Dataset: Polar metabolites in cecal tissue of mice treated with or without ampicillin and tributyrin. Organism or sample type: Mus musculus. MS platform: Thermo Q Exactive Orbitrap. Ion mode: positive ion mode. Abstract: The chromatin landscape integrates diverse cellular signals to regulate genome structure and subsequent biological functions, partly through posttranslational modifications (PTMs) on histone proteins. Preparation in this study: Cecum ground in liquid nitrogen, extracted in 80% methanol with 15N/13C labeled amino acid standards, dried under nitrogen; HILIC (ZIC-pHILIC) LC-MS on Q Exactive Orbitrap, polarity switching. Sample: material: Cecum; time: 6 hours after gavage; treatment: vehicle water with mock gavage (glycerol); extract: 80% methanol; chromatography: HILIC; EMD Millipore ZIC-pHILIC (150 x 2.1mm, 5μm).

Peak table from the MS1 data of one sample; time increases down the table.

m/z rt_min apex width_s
84.081 8.90 7.8e4 13
150.077 8.90 7.6e4 10
193.095 8.90 6.2e4 29
260.160 8.90 5.6e4 31
180.159 8.90 4.7e4 8
101.060 8.90 3.8e4 50
172.116 8.93 3.1e5 75
143.154 8.93 2.0e5 63
251.054 8.93 9.6e4 33
127.086 8.93 9.5e4 78
101.115 8.93 9.4e4 48
110.060 8.93 5.4e4 35
241.155 8.96 4.1e5 69
263.168 8.96 1.5e5 15
158.154 8.96 1.0e5 75
134.027 8.99 5.4e5 17
134.117 8.99 2.7e5 10
118.044 8.99 2.0e5 11
102.055 8.99 8.4e4 60
458.196 9.00 5.7e4 19
102.091 9.03 2.4e5 27
152.107 9.03 1.8e5 8
148.097 9.03 1.4e5 19
445.165 9.03 8.8e4 65
461.139 9.03 3.8e4 58
162.112 9.06 2.4e5 13
604.326 9.10 1.5e5 34
129.104 9.15 4.5e5 13
352.245 9.22 5.8e5 9
491.305 9.22 1.5e5 9
469.323 9.25 5.0e4 9
468.235 9.25 4.6e4 13
152.107 9.31 4.2e5 15
288.192 9.34 5.0e5 21
176.139 9.34 3.5e5 11
242.100 9.41 4.4e5 10
268.104 9.41 4.0e5 232
60.081 9.44 2.6e5 6
102.091 9.44 1.9e5 10
100.075 9.47 5.3e5 38
